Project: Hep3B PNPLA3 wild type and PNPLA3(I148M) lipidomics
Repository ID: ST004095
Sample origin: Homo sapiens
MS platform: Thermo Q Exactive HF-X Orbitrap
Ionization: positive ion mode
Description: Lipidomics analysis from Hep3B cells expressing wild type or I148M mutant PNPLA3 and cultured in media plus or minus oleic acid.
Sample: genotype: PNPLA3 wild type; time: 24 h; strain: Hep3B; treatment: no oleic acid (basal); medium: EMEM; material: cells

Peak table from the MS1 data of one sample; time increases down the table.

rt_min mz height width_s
20.47 526.431 2.0e6 22
20.47 856.420 1.9e6 3
20.47 617.550 1.8e6 5
20.47 1725.500 1.3e6 5
20.48 918.809 6.4e6 5
20.48 883.715 5.7e6 6
20.48 1712.493 2.9e6 4
20.48 1028.863 2.9e6 12
20.48 215.692 1.6e6 6
20.48 438.379 1.4e6 13
20.48 704.629 1.3e6 19
20.48 215.943 1.2e6 4
20.50 870.235 3.3e6 6
20.50 718.646 2.8e6 178
20.50 658.595 1.5e6 17
20.50 1796.574 1.4e6 9
20.50 215.698 1.3e6 6
20.51 892.793 5.3e6 5
20.51 591.534 4.9e6 6
20.51 857.698 4.9e6 6
20.51 1686.474 3.7e6 4
20.51 1660.457 3.4e6 3
20.51 829.743 3.0e6 5
20.51 843.885 2.6e6 6
20.51 666.601 2.0e6 23
20.51 844.902 1.5e6 4
20.51 830.731 1.5e6 6
20.51 408.368 1.0e6 15
20.51 837.211 1.0e6 3
20.51 600.467 9.9e5 13
20.53 1770.558 2.6e6 3
20.53 1750.507 1.4e6 8
20.53 955.777 1.4e6 4
20.53 209.194 1.2e6 5
20.53 209.189 1.2e6 5
20.53 679.635 1.0e6 17
20.53 553.510 1.0e6 8
20.53 747.662 9.5e5 10
20.54 990.850 1.7e6 6
20.54 920.774 9.6e5 7
20.54 1784.571 9.2e5 5
20.54 512.300 7.3e5 6
20.56 965.834 3.4e6 5
20.56 929.757 2.4e6 4
20.56 867.787 1.8e6 9
20.56 1810.588 1.4e6 5
20.56 759.673 1.2e6 7
20.56 921.729 1.1e6 4
20.56 761.589 6.9e5 7
20.57 1797.583 2.3e6 13
20.57 496.420 1.2e6 5
20.57 217.104 9.7e5 5
20.57 717.612 9.0e5 5
20.57 663.640 8.3e5 6
20.59 983.803 4.2e6 5
20.59 999.777 1.5e6 5
20.59 1835.601 1.1e6 5
20.59 910.735 1.1e6 6
20.59 615.534 1.1e6 6
20.60 1008.857 3.6e6 4
20.60 746.659 3.4e6 24
20.60 679.566 2.7e6 5
20.60 1823.598 2.3e6 5
20.60 935.804 2.3e6 4
20.60 944.289 2.1e6 4
20.60 724.604 2.1e6 9
20.60 729.657 2.0e6 21
20.60 961.490 1.9e6 4
20.60 1887.630 1.9e6 4
20.60 1914.652 1.7e6 4
20.60 1007.870 1.6e6 5
20.60 895.763 1.5e6 4
20.60 945.281 1.4e6 4
20.60 962.507 1.3e6 4
20.60 944.828 1.2e6 5
20.60 1890.643 1.1e6 4
20.60 993.861 1.0e6 5
20.60 238.204 9.5e5 4
20.60 732.549 8.4e5 5
20.60 238.455 7.8e5 4
20.60 218.211 6.0e5 4
20.62 653.550 3.1e6 5
20.62 947.746 2.9e6 5
20.62 482.405 1.5e6 18
20.62 1861.613 1.4e6 4
20.62 290.269 7.8e5 5
20.62 234.097 7.1e5 4
20.63 823.757 2.3e6 5
20.63 419.315 1.5e6 19
20.63 537.535 1.3e6 8
20.65 1837.614 2.3e6 5
20.65 966.847 2.3e6 9
20.65 668.616 1.9e6 20
20.65 963.906 1.8e6 21
20.65 914.892 1.7e6 4
20.66 923.745 6.3e6 4
20.68 894.936 4.7e6 4
20.68 910.796 4.5e6 4
20.68 1573.385 4.3e6 4
20.68 943.843 3.2e6 4
20.68 944.859 3.0e6 4
20.68 225.700 2.3e6 5
20.68 683.657 2.2e6 20
20.68 225.706 2.1e6 5
20.68 903.333 1.9e6 4
20.69 1785.581 6.1e6 5
20.69 918.843 3.7e6 6
20.69 898.732 2.2e6 6
20.71 1741.522 5.7e6 5
20.71 1759.570 4.3e6 6
20.71 219.202 4.0e6 7
20.71 302.794 2.1e6 7
20.72 884.443 5.9e6 7
20.72 869.258 5.6e6 8
20.72 219.196 3.7e6 7
20.72 870.249 3.6e6 7
20.72 876.328 3.4e6 5
20.72 219.453 2.5e6 6
20.73 214.426 6.4e6 5
20.73 877.723 5.4e6 5
20.73 1714.514 3.7e6 10
20.73 219.447 2.4e6 6
20.75 885.458 3.2e6 5
20.75 212.949 2.6e6 5
20.76 844.569 4.8e6 4
20.76 212.692 4.0e6 5
20.76 212.698 3.9e6 6
20.78 606.552 3.5e6 9
20.78 907.816 3.4e6 4
20.78 871.715 3.4e6 9
20.78 212.943 2.4e6 4
20.79 630.554 1.3e6 9
20.81 1637.464 4.8e6 4
20.81 1662.475 4.1e6 5
20.81 817.887 3.9e6 4
20.81 214.430 2.9e6 6
20.81 963.906 2.1e6 25
20.81 206.445 1.7e6 3
20.81 206.440 1.6e6 3
20.82 881.801 3.1e6 5
20.82 845.699 3.1e6 5
20.82 540.447 1.3e6 21
20.84 1671.539 4.7e6 5
20.84 602.522 1.3e6 9
20.85 1697.553 5.1e6 6
20.85 575.503 4.4e6 5
20.85 876.700 3.4e6 5
20.85 876.901 3.0e6 5
20.85 923.744 1.7e6 9
20.85 383.330 1.7e6 5
20.85 526.431 1.6e6 253
20.85 894.943 1.3e6 5
20.87 1723.570 5.9e6 5
20.87 932.828 5.0e6 4
20.87 1749.584 4.4e6 9
20.87 889.804 3.8e6 5
20.87 897.730 3.3e6 5
20.87 992.866 2.0e6 8
20.87 1814.621 1.6e6 5
20.87 884.438 1.3e6 5
20.87 746.563 1.0e6 16
20.88 911.803 1.2e6 7
20.90 1775.601 3.8e6 8
20.90 949.760 1.5e6 4
20.90 628.499 9.1e5 17
20.90 1781.559 7.5e5 8
20.91 862.784 6.8e6 5
20.91 921.786 6.2e6 5
20.91 933.788 4.6e6 5
20.91 1827.632 2.0e6 11
20.91 972.858 1.8e6 4
20.91 1590.420 1.5e6 9
20.91 938.761 1.3e6 8
20.91 1512.370 1.2e6 4
20.91 1027.911 9.3e5 16
20.91 1031.883 8.6e5 13
20.91 234.097 7.7e5 5
20.93 1789.615 5.8e6 4
20.93 1004.865 3.5e6 9
20.93 663.453 3.1e6 12
20.93 700.607 1.8e6 29
20.93 631.564 1.3e6 7
20.93 713.655 1.3e6 20
20.93 556.442 1.1e6 17
20.93 655.565 1.0e6 4
20.93 680.481 1.0e6 15
20.93 217.104 7.8e5 15
20.93 669.626 6.4e5 15
20.94 944.854 5.6e6 18
20.94 1776.603 4.5e6 10
20.94 898.635 3.5e6 6
20.94 883.101 3.5e6 5
20.94 1801.616 3.3e6 6
20.94 891.717 3.3e6 5
20.94 836.769 3.1e6 4
20.94 1768.554 2.7e6 4
20.94 1565.407 2.1e6 7
20.94 884.088 2.0e6 5
20.94 1854.648 1.5e6 10
20.94 964.910 1.2e6 17
